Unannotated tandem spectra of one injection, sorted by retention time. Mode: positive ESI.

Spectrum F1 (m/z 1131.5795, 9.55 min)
mz,norm. int. %
236.0886,14.2
410.1393,18.1
412.1560,80.6
430.1663,28.5
440.1872,17.1
465.1305,34.7
483.2058,16.3
484.2131,90.8
485.2202,13.1
501.2163,26.2
502.2236,60.5
525.2402,43.3
607.2451,17.8
609.2585,26.2
697.3118,27.9
769.3836,33.3
841.4406,65.7
842.4445,13.2
869.4737,22.0
912.4915,99.7
913.4936,21.2
1131.5781,100.0

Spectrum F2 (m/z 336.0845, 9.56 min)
mz,norm. int. %
81.0699,1.3
169.9743,5.6
187.9848,8.4
197.9678,3.3
198.1127,1.4
211.0007,9.8
215.9796,5.4
229.9589,100.0
230.9624,3.7
233.9901,14.7
238.9955,35.1
239.9992,1.8
254.0318,3.5
257.0060,10.8
272.0421,2.0
280.0220,10.5
290.0525,6.6
295.0575,19.9
296.0605,2.3
313.0685,37.6
314.0714,3.4
336.0844,40.4

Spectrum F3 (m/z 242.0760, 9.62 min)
mz,norm. int. %
81.0700,2.6
86.0961,2.4
95.0850,3.0
100.1117,3.5
102.0912,7.7
114.9559,13.2
121.1011,2.9
127.0272,2.9
132.9665,7.4
139.1109,2.4
153.0908,2.5
155.0957,8.1
171.1164,3.0
178.9596,21.9
183.0906,3.8
199.1154,26.4
200.1175,100.0
201.1186,10.0
201.9752,25.4
219.0560,2.8
224.1645,2.7
242.0767,19.6

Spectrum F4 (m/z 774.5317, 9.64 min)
mz,norm. int. %
229.0854,28.5
247.0959,17.1
257.0803,47.1
275.0909,47.7
275.1269,17.8
293.1014,21.8
303.0856,73.9
303.1567,14.9
321.0960,100.0
331.1530,39.7
339.1064,37.3
349.0905,20.8
359.1477,44.3
367.1014,45.8
377.1583,69.1
423.1638,45.8
433.2207,83.0
434.2231,17.1
451.2349,18.5
497.2354,18.2
507.2944,38.1
553.2995,20.9

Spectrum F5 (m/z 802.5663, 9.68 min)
mz,norm. int. %
184.0727,16.3
215.0702,10.6
229.0854,47.7
247.0959,10.6
257.0803,100.0
258.0841,10.3
275.0906,28.0
293.1020,15.9
303.0848,26.9
303.1574,19.3
311.1123,21.7
321.0960,20.7
331.1527,50.8
359.1476,28.4
377.1594,20.1
405.2255,44.2
423.1640,10.7
433.2204,49.6
434.2247,10.7
479.2987,19.9
507.2945,54.8
581.3671,11.0

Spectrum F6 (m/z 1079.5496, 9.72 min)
mz,norm. int. %
336.0758,7.4
364.0707,9.5
412.1558,39.5
421.1409,12.0
438.1429,21.8
440.1884,12.2
442.2029,10.3
448.1273,8.3
453.1845,9.0
465.1307,95.3
466.1350,11.5
483.2056,12.3
484.2131,9.6
485.2243,6.8
609.2596,100.0
610.2627,17.9
637.2918,29.1
638.2953,7.3
662.2995,11.0
680.3089,89.6
681.3121,21.9
882.4525,8.4

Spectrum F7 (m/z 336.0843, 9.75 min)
mz,norm. int. %
67.0542,2.8
69.0698,2.2
81.0696,3.4
95.0853,3.6
169.9740,6.0
187.9847,10.5
197.9678,3.3
198.1123,2.1
211.0007,10.2
215.9794,5.4
229.9589,100.0
230.9622,4.2
233.9900,15.3
238.9954,34.5
254.0310,3.9
257.0059,11.4
280.0220,10.4
290.0522,6.7
295.0577,19.5
313.0684,36.3
314.0719,3.1
336.0845,38.6

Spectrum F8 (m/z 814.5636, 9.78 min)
mz,norm. int. %
86.0961,10.3
184.0730,100.0
241.0844,11.5
269.0802,23.8
287.0912,16.2
289.1067,7.7
305.1013,7.3
315.0854,23.6
315.1589,7.0
333.0958,30.6
343.1530,19.8
351.1064,11.7
361.0929,7.6
371.1474,17.9
379.1013,15.4
389.1580,25.7
417.2255,7.4
435.1651,16.4
445.2215,36.0
463.2323,8.9
519.2941,19.7
565.2963,12.6

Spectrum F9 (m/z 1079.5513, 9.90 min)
mz,norm. int. %
336.0749,7.7
364.0708,11.6
406.0788,7.2
412.1557,44.8
421.1402,13.7
438.1422,21.0
440.1884,14.4
442.2025,10.8
448.1263,8.0
453.1838,10.3
463.1484,7.1
465.1304,98.0
466.1342,13.8
483.2058,12.0
484.2135,9.6
609.2595,100.0
610.2628,17.4
637.2913,27.6
662.2984,9.1
680.3087,82.4
681.3123,17.3
882.4527,7.7

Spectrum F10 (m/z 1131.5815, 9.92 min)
mz,norm. int. %
236.0887,16.5
410.1405,21.9
412.1558,91.3
430.1665,29.2
440.1878,20.1
453.1831,14.9
465.1306,41.8
483.2067,14.7
484.2131,97.6
485.2181,16.0
501.2172,24.7
502.2236,60.8
525.2401,37.6
607.2447,15.9
609.2583,25.8
697.3118,27.6
769.3834,28.9
841.4403,63.0
869.4752,22.2
912.4916,99.2
913.4944,23.9
1131.5781,100.0

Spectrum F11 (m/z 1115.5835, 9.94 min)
mz,norm. int. %
412.1557,65.7
440.1876,17.4
442.2017,19.2
453.1860,16.8
465.1309,34.5
468.2200,23.2
483.2080,19.3
484.2136,49.5
502.2240,32.1
525.2397,25.1
596.2526,25.7
607.2433,17.8
609.2986,59.5
650.3224,24.5
703.2993,19.5
825.4468,79.3
826.4501,21.2
839.4275,17.2
853.4590,17.7
896.4966,100.0
897.4982,21.4
1115.5819,90.6

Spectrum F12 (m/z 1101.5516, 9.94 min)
mz,norm. int. %
236.0889,15.8
380.2176,7.5
412.1554,17.5
434.2643,8.3
465.1298,11.0
483.2061,6.3
484.2134,13.2
502.2230,7.0
596.2519,8.6
609.2969,11.5
703.2985,100.0
704.3012,20.0
811.4285,8.6
825.4443,21.4
826.4514,6.3
839.4260,7.5
860.3998,39.4
861.4012,10.5
882.4823,13.1
896.4956,42.0
897.4966,12.6
1101.5648,58.2

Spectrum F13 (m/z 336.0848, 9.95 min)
mz,norm. int. %
163.1117,2.1
169.9739,4.8
187.9848,9.3
197.9679,3.7
198.1121,2.2
211.0007,11.0
215.9799,5.7
229.9589,100.0
230.9627,3.9
233.9902,14.8
238.9955,35.0
251.1787,6.8
252.1826,2.0
254.0314,3.6
257.0058,11.0
280.0219,10.9
290.0527,7.6
295.0575,22.4
296.0612,2.0
313.0684,45.0
314.0709,4.1
336.0844,52.0

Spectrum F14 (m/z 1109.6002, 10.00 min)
mz,norm. int. %
410.1433,12.0
412.1558,75.7
430.1667,29.6
438.1407,22.8
440.1895,19.1
442.1996,12.0
453.1812,12.8
465.1306,100.0
483.2068,32.4
484.2128,44.9
501.2157,66.2
502.2227,21.5
525.2415,12.9
609.2587,86.7
610.2608,16.6
637.2905,27.3
662.2968,11.5
680.3083,59.1
823.4266,15.0
841.4340,18.0
894.4791,45.6
912.4903,39.6

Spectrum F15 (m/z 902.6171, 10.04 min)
mz,norm. int. %
255.1008,25.6
263.1271,18.9
269.0813,30.2
283.0964,62.1
301.1071,31.9
309.1322,20.0
311.0910,77.9
329.1016,73.4
347.1114,24.5
357.0959,26.3
357.1682,39.4
375.1061,67.0
385.1631,100.0
403.1743,35.7
413.1579,39.9
431.1695,57.6
459.2383,65.8
487.2316,75.4
505.2419,40.6
561.3033,84.9
562.3119,22.4
635.3765,35.8

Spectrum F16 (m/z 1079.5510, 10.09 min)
mz,norm. int. %
336.0752,8.6
364.0699,9.6
412.1556,40.8
421.1402,10.8
438.1431,21.9
440.1879,13.0
442.2024,10.5
447.1158,6.5
448.1265,7.6
453.1843,9.2
463.1468,6.7
465.1306,100.0
466.1337,11.0
483.2048,9.9
484.2139,7.7
609.2595,97.2
610.2621,18.4
637.2914,28.2
638.2952,6.2
662.2994,7.3
680.3088,73.7
681.3124,15.8

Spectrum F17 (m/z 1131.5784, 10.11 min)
mz,norm. int. %
236.0884,14.7
410.1390,15.7
412.1558,92.5
430.1663,23.3
440.1868,19.0
453.1827,13.5
465.1303,41.5
484.2129,100.0
501.2174,25.0
502.2237,58.4
525.2399,45.6
607.2441,14.5
609.2596,24.1
697.3130,23.8
769.3820,28.1
823.4290,13.7
841.4409,59.2
842.4476,14.9
869.4742,18.4
912.4911,96.8
913.4929,17.7
1131.5762,91.7

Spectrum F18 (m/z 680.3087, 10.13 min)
mz,norm. int. %
147.1164,6.7
189.1270,6.7
270.0418,10.3
288.0520,9.4
336.0754,10.3
364.0706,11.5
391.0538,7.2
412.1557,34.9
421.1408,13.6
438.1429,18.4
440.1879,10.6
442.2028,9.0
447.1176,10.4
448.1262,6.0
453.1830,7.2
465.1305,100.0
466.1333,12.0
483.2058,6.1
609.2598,65.8
610.2628,13.3
637.2910,19.9
680.3090,23.9

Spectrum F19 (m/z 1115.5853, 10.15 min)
mz,norm. int. %
410.1398,12.8
412.1561,47.9
440.1873,13.4
465.1298,26.8
468.2205,18.3
483.2032,11.7
484.2126,31.9
502.2236,20.7
525.2413,14.4
596.2516,23.9
607.2411,13.1
609.2983,45.9
650.3224,18.2
703.2997,16.9
825.4466,65.7
826.4489,14.8
839.4244,13.8
853.4698,14.5
878.4849,12.9
896.4957,100.0
897.4966,26.1
1115.5822,89.7

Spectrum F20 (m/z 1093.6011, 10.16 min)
mz,norm. int. %
364.0713,16.6
412.1553,21.9
438.1428,67.2
448.1276,28.5
465.1307,50.2
467.2113,28.4
483.2074,19.1
484.2139,19.8
499.2000,28.8
596.2532,18.3
607.2440,37.3
609.2642,24.7
662.2988,17.5
664.3133,29.4
680.3089,48.4
825.4460,23.6
878.4847,77.0
879.4883,24.5
895.7336,29.2
896.4931,100.0
896.7286,15.3
897.5005,36.5

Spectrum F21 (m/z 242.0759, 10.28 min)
mz,norm. int. %
69.0701,4.1
70.0652,4.1
81.0697,4.2
95.0853,3.4
102.0910,4.1
114.9557,15.2
125.0968,3.5
132.9664,5.3
141.0430,4.2
155.0957,7.3
159.0655,4.2
161.0818,21.6
178.9597,25.2
199.1154,26.1
200.1175,100.0
201.1026,3.6
201.1196,6.7
201.9751,14.4
202.1086,29.6
220.1178,7.3
224.1640,4.8
242.0765,23.5

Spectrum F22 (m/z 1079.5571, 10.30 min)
mz,norm. int. %
336.0750,9.4
364.0693,11.2
412.1552,38.8
413.1574,9.1
421.1410,14.1
424.1284,13.0
438.1425,20.2
440.1877,13.1
442.2059,9.4
451.1135,16.9
453.1871,9.8
465.1305,100.0
466.1349,12.7
483.2054,14.1
484.2134,10.8
609.2595,93.8
610.2611,18.8
637.2921,31.9
662.3017,10.7
680.3088,81.6
681.3112,14.6
896.5005,11.4

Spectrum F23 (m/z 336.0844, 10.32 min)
mz,norm. int. %
95.0854,2.5
123.0441,2.2
163.1119,1.2
169.9740,5.6
187.9848,9.2
197.9695,2.5
211.0007,10.1
215.9799,5.7
229.9588,100.0
230.9624,4.3
233.9899,14.3
238.9954,37.5
254.0313,4.0
257.0060,13.0
257.0796,2.1
272.0408,1.3
280.0224,10.5
290.0537,6.1
295.0577,19.4
313.0686,35.6
314.0695,3.7
336.0843,42.5

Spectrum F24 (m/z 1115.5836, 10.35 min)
mz,norm. int. %
163.0236,24.1
236.0886,17.7
412.1559,76.3
440.1875,19.1
465.1301,45.2
468.2182,24.6
483.2093,19.4
484.2131,43.3
502.2269,33.1
525.2430,23.3
596.2531,37.8
607.2430,23.7
609.2971,72.7
650.3232,27.8
703.2988,20.8
825.4458,87.8
826.4487,25.3
839.4283,23.1
853.4695,24.0
896.4974,100.0
897.4944,24.2
1115.5833,97.2

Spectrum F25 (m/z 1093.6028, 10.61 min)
mz,norm. int. %
336.0753,23.4
364.0700,27.2
412.1555,39.4
438.1427,77.0
448.1279,23.9
465.1308,100.0
467.2108,35.0
483.2059,35.9
484.2127,33.6
499.2003,20.3
596.2520,19.9
607.2441,39.3
609.2574,60.7
637.2885,22.8
662.2996,24.2
664.3174,17.5
680.3085,78.9
825.4473,23.7
878.4846,67.8
879.4902,20.9
896.4952,82.6
897.4979,20.8

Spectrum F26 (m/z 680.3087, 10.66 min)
mz,norm. int. %
147.1164,7.2
175.1479,5.6
270.0411,8.5
288.0519,9.4
336.0755,10.1
364.0709,11.5
391.0546,8.8
412.1559,34.5
413.1597,6.0
421.1404,13.8
438.1429,15.1
440.1881,11.1
442.2021,8.0
447.1174,9.3
453.1817,6.8
463.1502,7.2
465.1303,100.0
466.1334,13.3
609.2596,43.9
610.2656,8.8
637.2911,14.7
680.3102,12.9

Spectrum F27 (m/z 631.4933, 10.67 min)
mz,norm. int. %
57.0701,3.5
282.1604,2.1
306.1240,3.9
324.2074,1.5
342.2177,1.3
362.1866,17.8
363.1898,2.4
418.2491,43.4
419.2525,7.1
474.3115,100.0
475.3149,19.2
476.3185,1.5
530.3743,38.6
531.3774,9.0
586.4362,37.7
587.4397,10.2
631.4879,1.4

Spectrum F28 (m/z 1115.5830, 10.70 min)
mz,norm. int. %
163.0236,16.4
236.0884,17.4
412.1564,35.7
440.1838,11.6
465.1310,24.5
484.2136,23.4
502.2231,17.4
525.2408,12.8
596.2519,20.7
607.2429,12.9
609.2964,44.3
637.2895,11.5
650.3218,14.8
680.3087,11.6
703.2975,17.7
825.4487,52.3
826.4492,15.6
853.4651,13.9
878.4879,14.3
896.4960,76.2
897.5020,20.8
1115.5835,100.0

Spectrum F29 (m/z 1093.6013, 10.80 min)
mz,norm. int. %
198.1120,25.2
336.0767,22.9
364.0701,26.2
412.1556,60.2
438.1399,71.1
440.1871,22.1
448.1270,26.1
465.1310,100.0
467.2112,52.8
483.2049,39.7
484.2146,38.3
499.1985,37.0
607.2455,49.2
609.2593,76.8
637.2866,23.3
662.2966,30.1
680.3105,56.0
825.4429,23.5
878.4872,61.6
895.7316,63.6
896.4921,64.9
896.7302,22.1

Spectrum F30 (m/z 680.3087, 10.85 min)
mz,norm. int. %
147.1166,7.9
175.1480,6.0
189.1269,6.9
270.0415,8.8
288.0521,10.5
336.0752,9.5
364.0703,11.6
391.0539,7.6
412.1552,32.2
421.1421,13.7
438.1430,17.5
440.1865,8.8
442.2029,9.1
447.1176,8.2
453.1821,9.0
463.1476,5.9
465.1307,100.0
466.1342,11.8
609.2599,55.6
610.2639,9.2
637.2929,16.0
680.3091,23.6

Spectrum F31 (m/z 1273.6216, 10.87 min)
mz,norm. int. %
360.1922,10.9
376.1858,11.4
431.1148,10.4
432.1216,21.9
433.1295,23.1
465.1210,11.9
476.1484,13.0
477.1562,48.6
478.1595,8.4
753.2923,7.0
768.3142,18.4
771.3021,8.6
786.3268,25.5
787.3338,100.0
788.3345,23.3
812.3427,11.1
830.3536,67.2
831.3602,95.1
832.3630,20.9
874.3812,20.5
875.3862,88.1
876.3910,24.5

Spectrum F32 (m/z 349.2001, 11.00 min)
mz,norm. int. %
81.0697,39.7
95.0489,63.9
95.0854,19.9
119.0853,21.7
121.1010,69.2
123.0438,100.0
133.1012,19.1
141.0545,21.4
155.0697,29.4
161.0958,37.2
163.1113,76.6
175.1118,19.7
195.1376,53.8
225.1267,33.3
239.1427,36.7
249.1265,24.0
257.1528,30.7
267.1369,56.5
285.1470,27.6
299.1638,25.8
317.1737,33.9
349.1978,54.3

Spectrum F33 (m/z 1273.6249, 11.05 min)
mz,norm. int. %
360.1923,9.6
376.1864,9.4
431.1146,10.2
432.1223,20.0
433.1287,27.6
465.1193,9.8
476.1466,9.2
477.1559,50.7
478.1591,7.8
768.3132,18.6
771.3040,11.1
785.3250,7.4
786.3275,31.2
787.3341,92.6
788.3370,25.6
812.3434,10.8
830.3536,73.7
831.3600,92.9
832.3639,21.1
874.3820,25.3
875.3864,100.0
876.3910,28.1

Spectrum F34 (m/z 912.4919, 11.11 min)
mz,norm. int. %
410.1404,22.8
412.1560,84.1
412.2813,14.6
413.1601,15.1
430.1667,31.8
440.1880,14.1
453.1830,14.6
465.1305,14.4
483.2053,14.5
484.2131,100.0
485.2194,21.9
501.2165,35.6
502.2238,63.1
525.2398,52.1
526.2429,11.5
607.2432,13.1
697.3114,20.2
769.3826,14.7
841.4407,43.2
842.4431,13.7
869.4724,15.7
912.4894,39.8

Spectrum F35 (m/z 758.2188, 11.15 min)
mz,norm. int. %
73.0467,18.0
91.0572,55.2
114.0731,23.1
149.0444,14.6
167.0550,44.1
190.0708,10.5
221.0843,6.6
225.0424,23.6
239.0944,26.3
281.0508,10.3
285.0095,12.1
299.0609,100.0
300.0615,14.3
322.0777,5.0
342.9963,4.9
344.9754,17.0
355.0683,14.0
359.0274,45.0
360.0276,7.4
415.0360,13.7
429.0869,10.9
503.1082,7.4

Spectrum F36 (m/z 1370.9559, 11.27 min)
mz,norm. int. %
327.0763,2.8
383.1393,12.3
384.1424,2.7
439.2017,38.8
440.2053,9.7
441.2090,1.2
495.2643,100.0
496.2676,28.7
497.2708,3.4
551.3270,62.3
552.3306,20.2
553.3334,3.0
607.3891,52.2
608.3926,20.0
609.3948,3.6
663.4510,84.4
664.4546,33.5
665.4579,6.0
708.5077,10.1
709.5114,1.4

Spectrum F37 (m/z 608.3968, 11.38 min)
mz,norm. int. %
57.0700,21.9
58.0734,1.3
114.0546,1.3
147.1163,1.5
194.1171,2.1
251.0461,2.3
327.0768,36.9
328.0804,9.4
383.1393,55.1
384.1427,19.4
439.2018,70.6
440.2051,30.1
441.2074,2.2
453.3057,1.9
481.2997,1.3
495.2643,100.0
496.2678,52.8
497.2703,5.1
551.3271,37.0
552.3306,24.2
553.3336,2.6
608.3932,8.2

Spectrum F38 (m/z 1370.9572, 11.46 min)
mz,norm. int. %
327.0759,2.2
383.1386,12.1
384.1441,1.3
439.2018,45.3
440.2048,7.1
495.2645,100.0
496.2679,19.2
551.3270,53.8
552.3305,11.5
607.3892,45.4
608.3927,10.3
663.4514,71.4
664.4548,16.9
665.4591,1.3
708.5089,9.8
709.5099,2.1

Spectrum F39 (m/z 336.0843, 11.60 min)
mz,norm. int. %
95.0490,1.4
163.1112,3.4
169.9737,3.2
187.9848,7.4
197.9690,1.5
211.0006,7.8
215.9793,4.6
229.9589,100.0
230.9627,1.8
233.9901,15.8
238.9954,32.1
254.0318,4.4
257.0060,9.7
257.0798,1.9
280.0219,12.0
290.0525,6.0
295.0576,20.3
295.0883,1.5
313.0325,1.8
313.0683,38.1
314.0715,4.2
336.0843,43.2

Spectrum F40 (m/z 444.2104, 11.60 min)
mz,norm. int. %
73.0283,8.6
86.0288,1.4
89.0591,2.4
116.1217,1.3
119.0855,1.5
133.0859,2.1
170.1177,2.1
214.1070,9.5
224.2194,1.3
373.7115,1.3
400.1844,72.8
401.1890,12.2
426.2566,1.9
444.2105,100.0

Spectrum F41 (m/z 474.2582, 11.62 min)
mz,norm. int. %
62.9818,8.2
74.8911,1.2
77.9688,2.0
171.9973,1.5
173.0058,2.7
190.0834,6.2
214.0815,2.5
229.0680,23.6
241.0678,6.3
268.1270,1.4
273.0571,24.0
403.2066,1.8
404.2134,2.0
430.2321,5.4
456.2483,7.3
474.2578,100.0

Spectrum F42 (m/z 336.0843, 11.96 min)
mz,norm. int. %
121.1006,2.3
163.1115,1.3
169.9736,5.2
187.9849,9.0
197.9695,2.4
211.0005,10.8
215.9793,5.1
229.9589,100.0
230.9625,3.1
233.9901,13.2
238.9956,33.7
254.0323,3.1
257.0060,11.5
280.0219,8.6
290.0524,6.9
291.0530,1.1
295.0575,21.7
296.0613,1.3
313.0684,34.3
314.0700,3.7
336.0844,38.5

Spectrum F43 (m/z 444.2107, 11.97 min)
mz,norm. int. %
62.9813,1.7
73.0283,7.2
85.0647,1.5
89.0597,2.1
107.9663,1.7
133.0857,2.3
135.1162,1.5
170.1168,3.1
182.1178,1.6
214.1071,8.2
370.2011,1.4
382.1765,1.8
400.1847,98.6
401.1860,12.8
426.2614,2.2
444.2109,100.0

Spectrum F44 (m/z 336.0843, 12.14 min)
mz,norm. int. %
169.9740,5.2
187.9847,8.9
211.0004,9.3
215.9795,5.9
229.9587,100.0
230.9623,4.1
232.8697,8.6
233.9900,14.7
238.9952,30.1
257.0058,9.5
271.8683,3.9
272.8649,7.0
280.0220,6.8
289.8784,4.6
290.0524,7.2
290.8752,8.4
295.0574,20.7
295.8807,3.7
313.0683,36.7
313.8913,3.9
314.0691,4.7
336.0842,31.3

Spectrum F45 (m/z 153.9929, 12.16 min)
mz,norm. int. %
72.9370,2.1
79.9963,4.1
89.0017,44.2
90.0004,11.0
92.0055,2.1
98.0070,18.5
99.0057,4.0
101.0108,19.1
102.0102,1.9
112.0176,100.0
112.9664,2.4
113.0163,29.7
113.9633,5.1
114.0161,4.0
117.9592,11.2
119.9568,2.4
127.0387,2.4
131.9739,2.7
133.0320,1.9
135.9698,6.6
137.0230,3.3
140.9751,5.7

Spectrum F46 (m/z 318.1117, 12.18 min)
mz,norm. int. %
60.0439,1.1
211.0636,2.0
229.0738,3.4
236.0573,4.4
247.0842,1.0
254.0690,12.1
272.0799,100.0
273.0833,6.2
277.0851,8.5
290.0904,29.8
291.0935,1.9
295.0956,39.7
296.0981,3.2
313.1063,5.3
318.1122,12.5

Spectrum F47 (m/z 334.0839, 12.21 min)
mz,norm. int. %
84.9594,1.1
158.9735,9.4
176.9840,4.7
181.9894,2.1
224.0365,1.5
252.0302,6.4
257.0802,1.9
269.0454,3.0
270.0417,61.2
271.0447,4.2
287.0555,7.2
288.0522,66.5
289.0550,5.0
292.0608,3.6
293.0575,100.0
294.0604,9.3
310.0711,3.6
311.0680,23.1
312.0712,2.0
334.0840,45.6

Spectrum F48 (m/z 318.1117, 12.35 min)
mz,norm. int. %
197.8904,7.5
198.8544,4.5
214.8947,4.7
215.9007,8.9
236.0570,4.6
244.8592,25.0
253.8799,20.7
254.0691,12.1
254.8435,29.8
267.8980,5.5
272.0799,100.0
272.8541,68.9
273.0828,5.6
276.8961,31.1
277.0856,5.2
277.8587,9.6
278.0493,5.4
290.0904,28.7
294.9102,5.8
295.0956,25.9
295.8672,18.4
318.1125,5.9

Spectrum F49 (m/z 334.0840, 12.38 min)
mz,norm. int. %
158.9735,9.5
176.9841,3.9
224.0363,1.8
252.0302,6.8
270.0417,65.4
271.0444,4.6
287.0569,1.1
288.0522,71.2
289.0552,5.4
293.0575,100.0
294.0605,9.4
311.0680,26.5
312.0711,2.1
334.0839,15.2

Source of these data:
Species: Alternaria
MS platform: Q Exactive
Method: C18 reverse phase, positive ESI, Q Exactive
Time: 3 weeks
Extract: ethyl acetate
Material: fungal culture extract
Data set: Chemical and Genetic Fungal Diversity
